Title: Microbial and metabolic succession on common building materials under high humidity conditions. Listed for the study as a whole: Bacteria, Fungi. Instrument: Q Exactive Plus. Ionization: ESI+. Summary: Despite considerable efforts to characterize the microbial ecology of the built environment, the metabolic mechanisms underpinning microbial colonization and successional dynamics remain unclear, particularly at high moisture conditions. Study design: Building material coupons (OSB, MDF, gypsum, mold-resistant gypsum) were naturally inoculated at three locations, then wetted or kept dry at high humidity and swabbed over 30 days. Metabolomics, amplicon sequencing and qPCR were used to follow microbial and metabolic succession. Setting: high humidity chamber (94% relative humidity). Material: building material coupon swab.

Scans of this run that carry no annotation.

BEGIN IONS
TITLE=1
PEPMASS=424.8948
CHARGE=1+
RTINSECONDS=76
90.9770 62
214.9178 2
216.9501 2
220.9340 100
221.9386 2
232.9282 4
288.9208 15
372.9426 5
373.9447 2
374.9414 2
END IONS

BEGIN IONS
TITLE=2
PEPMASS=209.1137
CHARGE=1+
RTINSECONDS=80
84.9601 100
125.9861 19
132.9030 9
145.0172 17
163.0278 24
190.1068 44
191.0591 7
191.1085 7
192.1131 8
209.1146 32
END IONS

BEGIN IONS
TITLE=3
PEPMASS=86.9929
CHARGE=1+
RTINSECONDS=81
56.9654 100
68.9827 4
70.0132 6
70.0658 2
79.0182 14
84.9601 1
86.9930 6
END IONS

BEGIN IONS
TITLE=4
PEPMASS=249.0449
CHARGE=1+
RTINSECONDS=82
129.0030 100
130.0040 9
143.0185 73
147.0134 44
155.0184 8
159.0133 12
161.0291 14
189.0238 95
190.0254 10
249.0446 7
END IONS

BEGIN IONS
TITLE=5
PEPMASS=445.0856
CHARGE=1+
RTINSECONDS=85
85.0287 4
98.9755 13
144.9805 15
158.9960 100
159.9996 4
162.9907 3
177.0065 17
205.0014 14
219.0170 23
265.0223 8
END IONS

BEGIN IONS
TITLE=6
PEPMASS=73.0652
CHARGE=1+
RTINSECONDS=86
55.0548 9
56.0501 4
56.9655 100
73.0653 35
END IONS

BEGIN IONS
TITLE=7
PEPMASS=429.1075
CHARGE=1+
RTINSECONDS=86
129.0029 14
143.0185 100
144.0197 9
161.0290 19
189.0238 63
190.0256 7
203.0394 92
204.0410 12
249.0448 31
263.0604 8
END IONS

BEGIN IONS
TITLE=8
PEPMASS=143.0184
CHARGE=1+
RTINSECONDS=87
82.0141 6
84.9601 100
97.1014 5
100.0245 7
101.0086 8
102.0226 8
102.9704 5
111.0288 4
119.0186 6
124.0241 7
END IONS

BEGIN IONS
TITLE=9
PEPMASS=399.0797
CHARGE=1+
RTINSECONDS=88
98.9757 7
158.9959 100
168.0011 24
177.0065 27
183.0067 8
189.0058 26
198.0117 29
219.0162 27
219.0469 28
233.0693 17
END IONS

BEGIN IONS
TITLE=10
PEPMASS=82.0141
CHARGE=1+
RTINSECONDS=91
55.0548 1
56.9654 3
58.9985 9
60.0221 1
62.0245 7
71.0296 100
77.0087 2
80.0348 23
82.0142 24
END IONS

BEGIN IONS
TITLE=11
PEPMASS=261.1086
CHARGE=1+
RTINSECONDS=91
85.0288 11
86.0967 12
98.9754 8
104.1068 7
113.9357 7
143.0186 9
161.0277 6
171.0412 8
191.0394 6
261.1089 100
END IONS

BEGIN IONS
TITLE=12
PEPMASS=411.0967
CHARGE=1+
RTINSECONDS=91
143.0187 17
155.0188 12
185.0288 14
227.0382 28
231.0841 29
245.0497 100
246.0528 15
263.0610 20
291.0551 17
305.0712 16
END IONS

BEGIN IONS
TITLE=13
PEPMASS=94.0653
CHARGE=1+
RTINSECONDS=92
56.9654 4
58.9985 17
62.0246 7
67.0548 5
71.0297 100
72.0284 8
77.0091 9
80.0348 22
82.0142 20
94.0654 98
END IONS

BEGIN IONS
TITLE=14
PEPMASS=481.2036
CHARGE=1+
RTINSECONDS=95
85.0286 10
160.0128 23
181.0171 38
190.0230 19
211.0288 29
219.0162 7
249.0278 8
301.0056 8
301.1392 100
302.1438 9
END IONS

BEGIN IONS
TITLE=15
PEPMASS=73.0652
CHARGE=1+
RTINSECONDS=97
50.6368 7
54.7262 7
55.0549 36
56.0500 21
56.4562 7
73.0652 100
END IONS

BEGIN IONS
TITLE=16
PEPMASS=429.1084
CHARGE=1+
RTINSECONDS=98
129.0032 14
143.0186 100
144.0197 10
161.0290 20
189.0240 65
190.0250 8
203.0395 92
204.0413 14
249.0448 33
263.0606 8
END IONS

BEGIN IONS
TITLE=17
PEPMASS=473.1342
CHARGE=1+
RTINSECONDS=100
143.0186 100
161.0292 17
173.0288 58
190.0232 12
191.0396 27
202.0405 17
203.0394 100
204.0400 17
211.0278 23
241.0386 16
END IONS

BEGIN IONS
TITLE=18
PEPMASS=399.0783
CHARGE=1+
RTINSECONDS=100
158.9959 100
168.0007 42
177.0057 25
189.0050 33
198.0113 36
219.0157 24
219.0469 73
233.0699 16
261.0462 33
279.0556 13
END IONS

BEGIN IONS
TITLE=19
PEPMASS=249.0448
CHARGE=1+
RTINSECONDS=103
129.0030 100
130.0036 9
143.0185 71
147.0134 51
155.0183 9
159.0133 12
161.0290 17
161.0956 9
189.0239 93
190.0255 9
END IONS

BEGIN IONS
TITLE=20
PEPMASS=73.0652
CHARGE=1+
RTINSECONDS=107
55.0549 14
59.1124 7
60.8223 7
62.9480 7
73.0653 100
END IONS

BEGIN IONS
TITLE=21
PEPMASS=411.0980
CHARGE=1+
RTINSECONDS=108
143.0186 16
167.0184 5
173.0297 5
185.0284 6
185.0424 13
189.0246 5
227.0384 24
231.0831 100
245.0498 62
291.0559 8
END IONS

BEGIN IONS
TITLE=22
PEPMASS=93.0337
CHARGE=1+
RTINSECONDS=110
56.9655 100
71.0295 13
72.0284 2
75.0267 15
77.0391 2
79.0180 2
82.0143 4
84.9965 3
91.0545 10
93.0368 3
END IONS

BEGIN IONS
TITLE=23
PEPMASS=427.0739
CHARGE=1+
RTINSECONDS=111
158.9963 12
201.0066 21
201.0370 11
202.0252 9
219.0171 9
243.0178 36
247.0784 100
261.0270 53
279.0367 54
307.0321 8
END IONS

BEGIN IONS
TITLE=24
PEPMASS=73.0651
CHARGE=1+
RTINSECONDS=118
51.4018 8
51.5020 8
55.0549 25
56.0499 9
56.3525 8
56.9655 10
69.1879 10
73.0653 100
END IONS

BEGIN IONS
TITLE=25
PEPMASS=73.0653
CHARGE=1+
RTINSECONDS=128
50.7073 14
55.0548 32
60.2627 16
62.6948 17
73.0653 100
END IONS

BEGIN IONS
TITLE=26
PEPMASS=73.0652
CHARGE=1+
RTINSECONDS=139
50.6374 12
55.0548 48
56.0499 19
56.9653 12
61.9293 8
63.3609 8
65.3648 9
68.0318 9
69.7717 9
73.0653 100
END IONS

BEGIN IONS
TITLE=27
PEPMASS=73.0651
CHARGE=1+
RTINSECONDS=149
52.4058 5
53.9307 4
55.0548 31
55.7230 5
56.0501 6
63.8589 6
65.0532 5
73.0651 100
END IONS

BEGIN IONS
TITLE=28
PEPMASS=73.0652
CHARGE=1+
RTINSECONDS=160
55.0550 25
63.1083 12
73.0652 100
END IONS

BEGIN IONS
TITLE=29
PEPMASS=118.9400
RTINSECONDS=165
56.9429 2
57.0703 1
72.0816 2
72.9189 2
72.9376 7
73.0652 2
90.9479 3
91.0545 100
92.0577 2
118.9425 2
END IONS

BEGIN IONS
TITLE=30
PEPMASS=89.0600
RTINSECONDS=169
56.9654 4
61.0290 73
72.0448 100
72.0813 21
89.0599 8
END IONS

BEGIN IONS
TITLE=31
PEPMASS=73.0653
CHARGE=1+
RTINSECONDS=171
51.4927 5
55.0548 25
56.0500 9
73.0653 100
END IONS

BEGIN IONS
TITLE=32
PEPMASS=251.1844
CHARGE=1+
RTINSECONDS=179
59.0498 39
61.9785 3
98.9850 13
101.0597 5
113.9384 4
120.0571 18
149.0229 100
150.0272 4
210.9989 4
219.9147 4
END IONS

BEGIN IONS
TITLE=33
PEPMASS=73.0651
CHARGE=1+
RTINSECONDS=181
55.0549 27
56.0500 6
57.0705 5
67.5423 4
68.6910 5
73.0653 100
END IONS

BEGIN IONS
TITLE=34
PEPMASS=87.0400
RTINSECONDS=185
51.4975 14
51.7430 13
51.7953 13
56.9653 74
58.7048 11
62.7802 13
70.0656 100
70.2678 12
76.3271 14
79.8371 15
END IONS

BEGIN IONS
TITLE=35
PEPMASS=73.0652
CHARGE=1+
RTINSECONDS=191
51.4983 7
53.4765 6
55.0550 28
55.7069 6
56.0501 13
60.2623 8
60.9679 6
67.6320 6
70.6152 6
73.0652 100
END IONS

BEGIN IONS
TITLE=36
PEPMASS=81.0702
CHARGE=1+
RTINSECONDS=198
62.9939 5
79.0547 66
81.0703 100
END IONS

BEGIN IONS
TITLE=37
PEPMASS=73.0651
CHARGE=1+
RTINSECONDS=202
52.1191 6
55.0550 25
56.0501 9
60.2631 7
73.0653 100
END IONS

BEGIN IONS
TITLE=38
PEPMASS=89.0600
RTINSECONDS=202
51.0682 5
61.0290 39
72.0449 100
72.0813 14
END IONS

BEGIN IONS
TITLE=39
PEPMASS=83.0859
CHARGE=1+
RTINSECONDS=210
55.0549 100
56.0581 9
71.0296 12
END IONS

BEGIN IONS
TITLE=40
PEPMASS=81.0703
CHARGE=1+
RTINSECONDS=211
70.9979 4
79.0545 52
81.0703 100
END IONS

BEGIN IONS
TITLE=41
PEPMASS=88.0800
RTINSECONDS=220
56.9655 18
61.0289 17
70.0657 88
72.0450 100
END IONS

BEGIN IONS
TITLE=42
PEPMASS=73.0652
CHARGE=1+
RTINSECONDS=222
54.6373 9
55.0548 43
57.0338 9
59.5765 10
62.9283 9
64.3747 9
73.0653 100
END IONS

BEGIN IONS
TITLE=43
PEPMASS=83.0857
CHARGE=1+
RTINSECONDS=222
55.0550 100
60.8393 11
65.2207 14
END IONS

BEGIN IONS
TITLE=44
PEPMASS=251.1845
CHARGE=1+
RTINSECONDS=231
59.0498 40
98.9845 11
101.0600 5
120.0566 19
149.0229 100
150.0262 4
176.9667 3
177.0538 3
233.1906 5
242.7765 3
END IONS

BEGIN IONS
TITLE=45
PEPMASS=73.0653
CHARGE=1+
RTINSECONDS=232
53.7131 16
55.0548 40
60.1917 20
73.0652 100
END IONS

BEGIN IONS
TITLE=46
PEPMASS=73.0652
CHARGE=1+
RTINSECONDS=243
50.1747 11
50.6396 15
51.4971 15
52.0696 11
53.4242 11
56.0503 13
60.2655 11
73.0652 100
END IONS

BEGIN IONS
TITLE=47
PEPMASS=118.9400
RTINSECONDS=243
50.9254 2
56.9428 3
66.0581 2
72.9377 11
90.0248 2
90.9481 10
91.0545 100
113.9356 3
END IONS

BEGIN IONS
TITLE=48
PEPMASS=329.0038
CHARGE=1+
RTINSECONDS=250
90.0244 3
91.0547 29
98.9844 100
134.9741 15
149.0231 14
214.9304 12
232.9414 6
264.8744 4
281.2701 4
288.8400 4
END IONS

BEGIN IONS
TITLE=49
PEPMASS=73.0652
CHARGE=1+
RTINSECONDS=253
55.0549 23
56.0502 16
73.0654 100
END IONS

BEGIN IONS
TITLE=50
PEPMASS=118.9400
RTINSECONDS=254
56.9430 2
58.0659 2
70.0470 2
72.9377 15
73.0653 2
90.9481 11
91.0546 100
92.0577 2
101.0594 2
118.9428 3
END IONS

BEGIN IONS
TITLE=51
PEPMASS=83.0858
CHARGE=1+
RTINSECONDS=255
55.0550 100
64.0019 12
72.9204 12
END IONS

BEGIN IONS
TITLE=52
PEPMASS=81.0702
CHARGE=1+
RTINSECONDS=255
53.0393 5
79.0547 63
81.0703 100
END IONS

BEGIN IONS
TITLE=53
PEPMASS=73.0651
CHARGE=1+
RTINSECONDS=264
52.8883 5
53.4195 6
54.3376 5
55.0549 34
55.9714 5
57.0340 7
57.9899 5
65.4993 7
73.0654 100
END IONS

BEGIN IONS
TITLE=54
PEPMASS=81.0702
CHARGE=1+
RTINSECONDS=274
54.9814 3
79.0547 74
81.0703 100
END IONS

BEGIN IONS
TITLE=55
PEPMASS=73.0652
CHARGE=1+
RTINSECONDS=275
51.4922 5
53.4174 7
55.0548 40
56.0501 7
58.1172 5
64.4758 5
73.0652 100
END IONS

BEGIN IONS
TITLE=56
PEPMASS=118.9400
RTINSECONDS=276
56.9429 3
72.9376 18
77.0235 3
79.0546 2
90.9481 11
91.0545 100
92.0583 3
100.1122 3
101.0604 2
118.9427 3
END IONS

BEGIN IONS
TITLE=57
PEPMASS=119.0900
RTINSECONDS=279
54.0839 1
56.9428 3
57.0704 2
59.9305 1
72.9376 17
77.0234 1
90.9479 15
91.0545 100
92.0576 2
END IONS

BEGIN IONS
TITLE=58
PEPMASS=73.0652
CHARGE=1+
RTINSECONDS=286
51.4989 6
54.2811 5
55.0548 36
57.9144 6
64.3533 7
73.0652 100
END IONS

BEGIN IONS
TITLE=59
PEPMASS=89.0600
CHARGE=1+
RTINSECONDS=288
50.6385 5
56.1064 5
56.1821 5
61.0289 45
62.3771 6
63.1395 5
68.5999 7
72.0450 100
72.0813 10
78.4603 5
END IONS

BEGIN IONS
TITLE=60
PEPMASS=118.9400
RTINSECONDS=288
56.9428 8
57.0707 2
72.9375 18
90.9479 16
91.0545 100
92.0577 2
118.9428 4
END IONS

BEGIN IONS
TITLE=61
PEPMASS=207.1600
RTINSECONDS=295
59.0499 17
72.9376 14
73.0654 100
90.9480 30
116.9635 5
160.9894 4
170.9047 4
178.9995 11
188.9147 17
189.1626 3
END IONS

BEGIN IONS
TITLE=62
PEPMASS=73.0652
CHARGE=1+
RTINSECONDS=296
55.0548 24
56.0501 12
57.0704 9
65.0284 10
73.0653 100
END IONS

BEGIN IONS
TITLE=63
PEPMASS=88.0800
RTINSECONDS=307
56.9654 5
61.0289 8
70.0656 17
72.0447 16
88.0760 100
END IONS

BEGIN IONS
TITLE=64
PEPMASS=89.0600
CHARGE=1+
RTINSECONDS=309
60.0581 4
61.0290 60
72.0449 100
72.0814 18
89.0600 20
END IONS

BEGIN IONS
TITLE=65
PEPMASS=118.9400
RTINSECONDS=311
56.9426 2
59.0496 2
72.9184 2
72.9375 14
80.0007 2
90.9480 9
91.0544 100
91.9021 2
92.0579 3
93.0255 2
END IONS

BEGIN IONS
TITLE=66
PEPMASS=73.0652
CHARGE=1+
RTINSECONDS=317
55.0549 19
60.2626 8
64.0965 7
73.0652 100
END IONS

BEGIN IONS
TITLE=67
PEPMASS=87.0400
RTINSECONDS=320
56.9654 11
59.0498 23
69.0340 11
70.0658 100
END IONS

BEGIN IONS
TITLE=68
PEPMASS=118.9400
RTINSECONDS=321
56.9428 4
57.0705 3
72.9376 25
74.9537 2
90.9480 15
91.0545 100
92.0578 2
101.0246 2
101.0598 2
118.9425 3
END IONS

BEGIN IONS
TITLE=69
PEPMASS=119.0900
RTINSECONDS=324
56.9428 11
57.0706 2
72.9173 2
72.9376 28
90.0222 2
90.9479 15
91.0545 100
92.0580 3
112.0638 2
END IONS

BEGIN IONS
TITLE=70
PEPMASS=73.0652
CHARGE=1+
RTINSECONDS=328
55.0548 35
73.0653 100
END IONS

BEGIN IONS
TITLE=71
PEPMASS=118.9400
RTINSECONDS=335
56.9428 3
72.9375 11
90.0234 2
90.9479 5
91.0545 100
100.1123 2
118.9427 3
END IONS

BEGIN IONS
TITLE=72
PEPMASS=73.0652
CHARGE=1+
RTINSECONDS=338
55.0549 16
59.6243 9
71.3889 9
73.0652 100
END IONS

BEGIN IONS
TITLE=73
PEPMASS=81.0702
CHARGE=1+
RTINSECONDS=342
59.9343 5
63.9988 5
79.0547 61
81.0703 100
END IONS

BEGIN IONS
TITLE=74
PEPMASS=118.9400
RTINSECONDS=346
56.9427 2
57.0704 2
58.0658 2
72.9377 15
79.0545 3
90.9479 11
91.0545 100
92.0577 2
100.1122 2
113.9361 2
END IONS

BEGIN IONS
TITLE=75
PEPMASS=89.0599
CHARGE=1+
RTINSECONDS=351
54.0760 3
61.0290 72
72.0449 100
72.0812 16
89.0598 14
END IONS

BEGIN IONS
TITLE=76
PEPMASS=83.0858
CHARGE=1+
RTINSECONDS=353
52.2250 16
55.0549 100
71.0294 26
END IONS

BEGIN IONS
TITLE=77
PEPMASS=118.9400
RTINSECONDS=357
56.9428 7
57.0705 3
72.9376 23
77.0234 3
90.9480 17
91.0545 100
92.0577 2
100.1124 2
101.0596 2
118.9426 7
END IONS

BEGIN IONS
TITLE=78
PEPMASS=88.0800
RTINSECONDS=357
61.0289 6
70.0656 9
72.0448 20
88.0760 100
END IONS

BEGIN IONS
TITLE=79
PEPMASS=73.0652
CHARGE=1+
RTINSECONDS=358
51.7233 8
55.0549 48
60.4577 7
63.2164 7
66.4354 8
66.8285 7
70.2810 9
73.0653 100
END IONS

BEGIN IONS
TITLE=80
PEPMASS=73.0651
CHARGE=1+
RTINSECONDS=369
50.6381 5
51.2833 6
55.0548 29
56.0501 9
61.5902 5
73.0653 100
END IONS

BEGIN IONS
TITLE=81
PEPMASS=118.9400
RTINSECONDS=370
56.9428 3
59.9308 1
61.0289 1
72.9374 12
90.9482 7
91.0545 100
100.1121 2
118.9431 3
END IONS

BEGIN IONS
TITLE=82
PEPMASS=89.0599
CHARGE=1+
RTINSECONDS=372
61.0290 52
66.0300 4
72.0448 100
72.0813 12
END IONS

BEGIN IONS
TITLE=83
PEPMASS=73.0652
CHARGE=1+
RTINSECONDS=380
50.6373 21
56.9274 19
73.0653 100
END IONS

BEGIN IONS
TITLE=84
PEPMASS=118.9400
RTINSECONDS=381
56.9428 2
57.0705 2
72.9375 11
77.0233 2
79.0546 3
90.9479 8
91.0545 100
92.0576 2
98.8532 1
118.9424 2
END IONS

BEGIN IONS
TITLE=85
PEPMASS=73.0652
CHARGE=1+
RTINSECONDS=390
50.8928 17
51.1005 15
51.4345 16
51.5367 14
53.8914 15
59.3279 16
63.4062 16
66.2099 16
73.0616 16
73.0654 100
END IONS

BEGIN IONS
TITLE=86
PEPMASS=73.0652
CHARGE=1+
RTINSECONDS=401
51.2377 12
53.4173 13
55.0548 19
56.0502 16
60.2633 16
62.6939 14
69.4674 15
73.0652 100
END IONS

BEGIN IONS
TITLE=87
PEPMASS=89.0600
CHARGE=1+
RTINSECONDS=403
61.0290 48
72.0449 100
72.0813 20
89.0600 9
END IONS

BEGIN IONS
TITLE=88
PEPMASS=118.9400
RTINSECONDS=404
57.0704 3
72.9376 14
77.0232 2
90.9481 8
91.0545 100
94.8781 2
100.1125 3
110.0656 2
112.9443 2
118.9425 3
END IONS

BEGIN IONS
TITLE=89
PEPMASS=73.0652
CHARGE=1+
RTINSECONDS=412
53.0158 11
53.5768 8
55.0547 10
56.9413 9
60.2626 10
70.6108 9
73.0654 100
END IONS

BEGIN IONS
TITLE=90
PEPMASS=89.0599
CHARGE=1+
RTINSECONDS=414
61.0290 44
72.0450 100
72.0812 11
89.0600 7
END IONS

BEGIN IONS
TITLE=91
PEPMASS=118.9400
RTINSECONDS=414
57.0705 3
72.0807 2
72.9375 8
75.0263 2
76.0255 2
90.9479 5
91.0545 100
92.0581 2
95.0339 3
100.1124 5
END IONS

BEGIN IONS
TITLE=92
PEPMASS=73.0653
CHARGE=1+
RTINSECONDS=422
55.0548 31
56.0501 10
60.9326 5
63.6101 4
68.3052 5
68.8494 5
73.0653 100
END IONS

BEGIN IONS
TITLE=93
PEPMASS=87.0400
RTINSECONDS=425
56.9655 12
59.0498 18
70.0658 100
72.9374 10
END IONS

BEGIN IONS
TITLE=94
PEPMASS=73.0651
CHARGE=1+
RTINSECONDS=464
52.4464 7
53.0032 8
55.0549 12
73.0654 100
END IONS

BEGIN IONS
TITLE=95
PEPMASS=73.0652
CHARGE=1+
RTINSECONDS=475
52.0344 7
56.0502 9
73.0653 100
END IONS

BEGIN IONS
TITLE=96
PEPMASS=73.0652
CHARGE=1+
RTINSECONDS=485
50.2945 11
52.9328 11
73.0652 100
END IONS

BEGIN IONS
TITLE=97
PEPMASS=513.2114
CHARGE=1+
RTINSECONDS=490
137.0595 50
201.1649 8
221.0593 21
227.0694 8
253.0870 11
259.0952 33
285.1115 8
287.0904 100
288.0947 7
313.1060 18
END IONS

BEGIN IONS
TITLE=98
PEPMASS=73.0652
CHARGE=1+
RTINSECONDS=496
55.0548 9
55.7987 9
73.0653 100
END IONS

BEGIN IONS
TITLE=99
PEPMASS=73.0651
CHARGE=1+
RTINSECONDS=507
72.3053 10
73.0288 20
73.0654 100
END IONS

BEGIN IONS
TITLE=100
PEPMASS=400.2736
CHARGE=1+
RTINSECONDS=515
111.0799 2
113.9350 3
114.0914 12
148.8154 3
175.1473 3
190.1177 3
311.2911 20
395.4154 3
400.2735 100
END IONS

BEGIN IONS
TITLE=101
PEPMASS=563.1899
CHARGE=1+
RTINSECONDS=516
148.8143 4
181.0490 100
182.0532 5
227.9548 4
250.1413 4
349.1041 24
409.1271 60
410.1327 8
413.2585 4
455.7345 5
END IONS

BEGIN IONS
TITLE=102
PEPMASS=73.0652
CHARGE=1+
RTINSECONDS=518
55.0547 18
62.5642 12
63.5431 14
63.6532 12
66.1523 13
73.0653 100
END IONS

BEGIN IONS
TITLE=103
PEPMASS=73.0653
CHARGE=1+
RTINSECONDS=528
51.5090 7
53.0226 7
55.0548 13
56.0501 11
62.2082 8
73.0653 100
END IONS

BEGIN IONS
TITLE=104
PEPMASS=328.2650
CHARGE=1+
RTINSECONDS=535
75.0266 100
81.0703 5
93.0369 32
98.9844 39
117.0730 20
125.0958 5
275.1999 10
286.2191 10
293.2112 6
304.2294 19
END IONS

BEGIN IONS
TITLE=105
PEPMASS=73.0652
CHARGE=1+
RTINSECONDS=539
52.4609 8
55.0548 11
56.4116 9
58.6424 9
60.2636 12
60.8776 9
73.0653 100
END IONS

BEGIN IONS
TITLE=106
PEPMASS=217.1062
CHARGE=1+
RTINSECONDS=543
69.0705 63
83.0496 16
89.0601 16
101.0600 8
111.0440 60
111.1169 37
129.0549 7
155.0699 99
173.0804 100
217.1052 85
END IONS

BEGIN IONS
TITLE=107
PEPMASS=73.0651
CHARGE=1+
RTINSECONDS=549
56.0500 11
64.0162 10
68.5696 9
73.0653 100
END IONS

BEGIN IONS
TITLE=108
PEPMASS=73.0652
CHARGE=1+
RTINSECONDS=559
51.4909 11
51.9880 13
53.4195 11
56.0501 16
57.5130 12
73.0653 100
END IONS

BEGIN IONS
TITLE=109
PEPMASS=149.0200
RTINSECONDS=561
105.0336 100
149.0231 45
END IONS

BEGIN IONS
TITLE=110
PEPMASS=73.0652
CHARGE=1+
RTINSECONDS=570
53.9534 8
70.6654 9
73.0654 100
END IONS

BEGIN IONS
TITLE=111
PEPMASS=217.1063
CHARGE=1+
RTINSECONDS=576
69.0704 36
83.0494 13
89.0598 4
101.0597 5
111.0442 45
111.1168 20
155.0699 83
173.0803 77
199.0968 5
217.1051 100
END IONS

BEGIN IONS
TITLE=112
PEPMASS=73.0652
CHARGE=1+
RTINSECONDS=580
51.4953 14
53.1304 14
55.2515 16
56.0499 16
60.0953 15
73.0653 100
END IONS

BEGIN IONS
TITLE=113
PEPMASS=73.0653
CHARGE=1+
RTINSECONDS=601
54.0552 12
62.8600 13
69.6609 11
73.0652 100
END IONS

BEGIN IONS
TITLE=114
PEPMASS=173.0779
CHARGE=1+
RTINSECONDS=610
67.0548 11
72.9183 6
96.9809 5
100.1126 8
109.1014 11
113.9318 6
131.9294 10
138.8608 6
147.8365 7
173.0776 100
END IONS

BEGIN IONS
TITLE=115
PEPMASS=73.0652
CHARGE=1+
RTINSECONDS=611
66.7275 30
71.0514 37
73.0653 100
END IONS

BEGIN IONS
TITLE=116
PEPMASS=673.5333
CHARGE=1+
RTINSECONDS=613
75.0265 100
93.0369 27
117.0729 43
286.2191 12
304.2286 20
328.2656 10
360.2346 2
431.8873 2
505.8387 2
668.2358 2
END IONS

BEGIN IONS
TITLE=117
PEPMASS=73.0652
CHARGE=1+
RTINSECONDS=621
71.8821 21
72.9177 32
73.0288 40
73.0653 100
END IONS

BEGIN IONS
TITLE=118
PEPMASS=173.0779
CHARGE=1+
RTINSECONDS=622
67.0548 9
72.9196 5
109.1013 12
128.1424 7
131.9296 7
173.0781 100
END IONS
